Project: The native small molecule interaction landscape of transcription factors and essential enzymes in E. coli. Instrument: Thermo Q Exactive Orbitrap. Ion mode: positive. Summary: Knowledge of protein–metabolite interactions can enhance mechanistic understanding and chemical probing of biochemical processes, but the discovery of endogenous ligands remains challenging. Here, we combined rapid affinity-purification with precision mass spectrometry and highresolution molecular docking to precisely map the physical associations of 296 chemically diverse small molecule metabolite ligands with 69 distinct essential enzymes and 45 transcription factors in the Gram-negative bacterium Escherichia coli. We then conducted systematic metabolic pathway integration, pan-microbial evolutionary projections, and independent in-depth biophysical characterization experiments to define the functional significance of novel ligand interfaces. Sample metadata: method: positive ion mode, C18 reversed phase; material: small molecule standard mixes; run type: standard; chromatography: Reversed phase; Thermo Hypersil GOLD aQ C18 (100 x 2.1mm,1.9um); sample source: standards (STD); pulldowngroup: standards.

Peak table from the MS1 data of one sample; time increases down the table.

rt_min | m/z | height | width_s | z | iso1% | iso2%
6.62 | 381.297 | 2.6e7 | 6 | 1 | 23 | 3
6.62 | 341.305 | 1.9e7 | 6 | 1 | 23 | 3
6.62 | 359.315 | 9.3e6 | 6 | 1 | 22 | 3
6.62 | 459.240 | 2.5e6 | 6 | 1 | 25 | 14
6.62 | 376.342 | 7.6e5 | 6 | 1 | 25 | -
6.62 | 407.293 | 6.2e5 | 7 | 1 | 26 | -
6.62 | 299.294 | 5.4e5 | 6 | 1 | 27 | -
6.62 | 449.211 | 4.4e5 | 7 | 1 | 22 | 32
6.62 | 413.235 | 3.9e5 | 6 | 1 | 27 | -
6.67 | 312.080 | 3.8e5 | 7 | 1 | 12 | -
6.69 | 391.284 | 1.9e7 | 5 | 1 | 26 | 4
6.69 | 413.266 | 1.4e7 | 5 | 1 | 27 | 4
6.69 | 279.159 | 2.5e6 | 5 | 1 | 16 | -
6.69 | 491.209 | 1.1e6 | 5 | 1 | 28 | 17
6.69 | 167.034 | 7.6e5 | 5 | - | - | -
6.71 | 436.342 | 7.3e5 | 5 | 1 | 33 | 6
6.74 | 371.315 | 7.5e5 | 6 | 1 | 23 | -
6.76 | 552.197 | 4.0e5 | 5 | 1 | 45 | 29
6.81 | 459.302 | 1.3e6 | 5 | 1 | 30 | 5
6.81 | 489.313 | 7.2e5 | 6 | 1 | 35 | -
6.86 | 369.318 | 6.1e5 | 60 | 1 | 26 | -
6.89 | 226.951 | 5.2e5 | 23 | - | - | -
6.94 | 367.318 | 1.2e7 | 5 | 1 | 24 | -
6.94 | 345.336 | 4.3e6 | 5 | 1 | 24 | 3
6.94 | 585.240 | 2.9e6 | 6 | 1 | 24 | 4
6.94 | 339.198 | 1.9e6 | 7 | 1 | 19 | 18
6.94 | 371.224 | 9.0e5 | 7 | 1 | 23 | -
6.94 | 445.261 | 8.1e5 | 5 | 1 | 25 | -
6.94 | 590.196 | 6.8e5 | 6 | 1 | 25 | -
6.94 | 299.294 | 4.8e5 | 6 | 1 | 19 | -
6.96 | 357.208 | 1.4e6 | 6 | 1 | 19 | -
6.98 | 312.326 | 5.7e5 | 6 | 1 | 24 | -
6.98 | 385.331 | 4.3e5 | 101 | 1 | 29 | -
7.01 | 338.342 | 2.4e6 | 7 | 1 | 25 | -
7.01 | 219.174 | 4.1e5 | 6 | - | - | -
7.04 | 492.194 | 6.3e5 | 8 | 1 | 38 | 27
7.06 | 359.333 | 5.3e5 | 46 | 1 | 21 | -
7.08 | 383.334 | 5.8e5 | 69 | 1 | 27 | -
7.08 | 367.301 | 5.0e5 | 66 | 1 | 22 | -
7.09 | 494.319 | 7.1e6 | 5 | 1 | 31 | 5
7.09 | 477.293 | 6.0e6 | 5 | 1 | 29 | 5
7.09 | 499.275 | 2.6e6 | 5 | 1 | 30 | 5
7.09 | 421.230 | 1.8e6 | 5 | 1 | 26 | 4
7.09 | 365.168 | 8.7e5 | 5 | 1 | 23 | -
7.11 | 460.363 | 4.3e5 | 5 | 1 | 31 | -
7.11 | 328.321 | 3.9e5 | 6 | - | - | -
7.13 | 271.263 | 4.1e5 | 7 | 1 | 24 | -
7.25 | 587.310 | 6.9e5 | 8 | 1 | 37 | -
7.27 | 679.449 | 4.7e5 | 5 | 1 | 42 | -
7.30 | 613.272 | 7.5e6 | 5 | 1 | 26 | 4
7.30 | 618.227 | 2.2e6 | 5 | 1 | 24 | 4
7.37 | 638.656 | 4.1e5 | 19 | 1 | 45 | -
7.37 | 566.212 | 4.1e5 | 9 | 1 | 50 | 32
7.38 | 593.598 | 1.7e7 | 19 | 1 | 42 | 9
7.40 | 615.580 | 5.1e6 | 20 | 1 | 42 | 9
7.40 | 476.198 | 1.9e6 | 5 | 1 | 36 | 22
7.40 | 369.122 | 6.3e5 | 5 | 1 | 26 | -
7.40 | 459.172 | 4.8e5 | 5 | 1 | 38 | 24
7.40 | 481.154 | 4.1e5 | 5 | 1 | 41 | -
7.42 | 632.276 | 1.4e6 | 5 | 1 | 25 | -
7.42 | 654.259 | 6.5e5 | 5 | 1 | 28 | -
7.44 | 536.165 | 9.1e5 | 5 | 1 | 50 | 29
7.47 | 399.347 | 9.9e5 | 77 | - | - | -
7.50 | 413.266 | 1.3e6 | 7 | 1 | 27 | -
7.50 | 701.590 | 6.4e5 | 5 | 1 | 44 | -
7.57 | 397.346 | 1.8e7 | 6 | 1 | 32 | -
7.57 | 379.336 | 5.6e6 | 6 | 1 | 31 | 4
7.57 | 419.328 | 3.4e6 | 6 | 1 | 32 | 5
7.57 | 395.331 | 1.2e6 | 7 | - | - | -
7.57 | 396.338 | 1.0e6 | 7 | - | - | -
7.57 | 309.257 | 7.6e5 | 5 | 1 | 23 | -
7.57 | 707.652 | 7.1e5 | 6 | 1 | 54 | 19
7.57 | 271.242 | 5.5e5 | 6 | 1 | 20 | -
7.57 | 273.221 | 5.2e5 | 6 | 1 | 20 | -
7.57 | 327.268 | 5.2e5 | 6 | 1 | 23 | -
7.57 | 313.252 | 4.9e5 | 6 | 1 | 22 | -
7.57 | 255.210 | 4.7e5 | 6 | 1 | 19 | -
7.57 | 285.257 | 4.7e5 | 6 | 1 | 21 | -
7.57 | 497.271 | 4.4e5 | 6 | 1 | 41 | -
7.57 | 271.205 | 4.3e5 | 6 | 1 | 19 | -
7.64 | 481.473 | 8.8e5 | 8 | 1 | 31 | -
7.69 | 641.303 | 1.0e7 | 5 | 1 | 28 | 5
7.69 | 646.258 | 3.7e6 | 5 | 1 | 29 | 6
7.70 | 343.339 | 5.4e7 | 105 | 1 | 26 | 2
7.70 | 329.323 | 9.1e6 | 100 | 1 | 23 | 3
7.70 | 639.629 | 4.8e6 | 67 | 1 | 50 | 15
7.70 | 311.313 | 1.1e6 | 33 | 1 | 22 | -
7.70 | 226.951 | 6.9e5 | 5 | - | - | -
7.70 | 371.370 | 6.2e5 | 105 | 1 | 26 | -
7.70 | 309.297 | 5.6e5 | 60 | 1 | 21 | -
7.70 | 653.644 | 4.9e5 | 53 | 1 | 50 | -
7.70 | 579.533 | 4.6e5 | 14 | 1 | 41 | -
7.70 | 510.312 | 4.4e5 | 17 | 1 | 36 | -
7.72 | 550.217 | 4.8e6 | 5 | 1 | 50 | 30
7.72 | 625.382 | 2.0e6 | 9 | 1 | 42 | 9
7.72 | 619.527 | 5.0e5 | 17 | 1 | 41 | 9
7.72 | 555.173 | 4.5e5 | 5 | 1 | 53 | 30
7.72 | 533.191 | 4.1e5 | 6 | 1 | 48 | 28
7.77 | 610.184 | 1.3e6 | 6 | 1 | 51 | 37
7.82 | 660.308 | 5.7e6 | 6 | 1 | 29 | 4
7.82 | 682.290 | 2.8e6 | 6 | 1 | 31 | 4
7.82 | 970.614 | 6.4e5 | 6 | 1 | 58 | 17
8.06 | 509.504 | 7.7e6 | 7 | 1 | 35 | 6
8.06 | 531.486 | 2.4e6 | 6 | 1 | 39 | 6
8.06 | 365.321 | 7.1e5 | 9 | 1 | 23 | -
8.06 | 684.203 | 5.8e5 | 6 | 1 | 65 | 49
8.08 | 624.236 | 2.0e6 | 6 | 1 | 55 | 39
8.15 | 669.335 | 6.9e6 | 6 | 1 | 30 | 6
8.15 | 674.290 | 2.8e6 | 6 | 1 | 30 | 6
8.25 | 495.266 | 4.0e5 | 4 | 1 | 25 | -
8.26 | 663.453 | 2.0e8 | 6 | 1 | 47 | 11
8.26 | 685.435 | 3.5e7 | 6 | 1 | 46 | 11
8.26 | 708.511 | 7.8e6 | 6 | 1 | 48 | 13
8.26 | 721.506 | 7.7e6 | 6 | 1 | 46 | 11
8.26 | 764.573 | 7.4e6 | 7 | 1 | 51 | 14
8.26 | 750.558 | 6.4e6 | 7 | 1 | 56 | 13
8.26 | 973.758 | 5.1e6 | 6 | 1 | 72 | 27
8.26 | 736.542 | 4.9e6 | 6 | 1 | 47 | 12
8.26 | 607.390 | 3.1e6 | 6 | 1 | 38 | 9
8.26 | 694.495 | 2.7e6 | 6 | 1 | 50 | 11
8.26 | 763.378 | 1.5e6 | 6 | 1 | 51 | 42
8.26 | 680.479 | 1.5e6 | 6 | 1 | 52 | 12
8.26 | 790.402 | 7.9e5 | 6 | 1 | 68 | 21
8.26 | 731.490 | 7.9e5 | 7 | 1 | 51 | 18
8.26 | 327.078 | 7.0e5 | 6 | 1 | 23 | -
8.26 | 836.408 | 5.6e5 | 6 | 1 | 61 | 21
8.26 | 742.495 | 4.9e5 | 6 | 1 | 43 | -
8.33 | 523.519 | 7.1e5 | 7 | 1 | 36 | -
8.36 | 365.321 | 1.3e6 | 4 | 1 | 25 | -
8.36 | 226.951 | 9.1e5 | 10 | - | - | -
8.43 | 328.339 | 6.7e5 | 70 | - | - | -
8.47 | 698.255 | 4.5e5 | 6 | 1 | 63 | 47
8.58 | 304.300 | 2.2e7 | 56 | 1 | 22 | 3
8.60 | 847.840 | 4.4e5 | 9 | 1 | 68 | 28
8.62 | 281.294 | 6.7e5 | 8 | 1 | 21 | -
8.63 | 537.535 | 1.2e8 | 8 | 1 | 37 | 7
8.63 | 559.517 | 4.0e7 | 8 | 1 | 38 | 7
8.63 | 582.592 | 3.8e6 | 8 | 1 | 40 | 8
8.63 | 282.278 | 3.0e6 | 9 | 1 | 19 | -
8.63 | 595.587 | 2.6e6 | 8 | 1 | 44 | 8
8.63 | 610.624 | 1.3e6 | 10 | 1 | 40 | 11
8.63 | 637.459 | 5.2e5 | 8 | 1 | 42 | 12
8.70 | 697.365 | 1.8e6 | 7 | 1 | 34 | 7
8.70 | 702.320 | 7.7e5 | 8 | 1 | 35 | 6
8.97 | 551.551 | 1.5e6 | 9 | 1 | 39 | 8
8.97 | 573.533 | 4.2e5 | 8 | 1 | 42 | -
9.10 | 621.630 | 4.3e5 | 16 | 1 | 47 | -
9.37 | 565.567 | 9.0e7 | 9 | 1 | 40 | 8
9.37 | 587.548 | 3.3e7 | 9 | 1 | 39 | 8
9.37 | 610.624 | 5.2e6 | 10 | 1 | 43 | 9
9.37 | 623.619 | 4.1e6 | 9 | 1 | 41 | 10
9.37 | 638.655 | 2.1e6 | 10 | 1 | 43 | 10
9.37 | 282.278 | 1.2e6 | 13 | 1 | 22 | -
9.37 | 310.309 | 9.3e5 | 10 | 1 | 28 | -
9.37 | 652.672 | 6.0e5 | 9 | 1 | 44 | 11
9.37 | 596.610 | 4.8e5 | 9 | 1 | 43 | -
9.37 | 665.491 | 4.0e5 | 8 | 1 | 37 | 15
9.56 | 591.496 | 3.8e5 | 8 | 1 | 35 | -
9.84 | 579.583 | 8.4e5 | 12 | 1 | 42 | 8
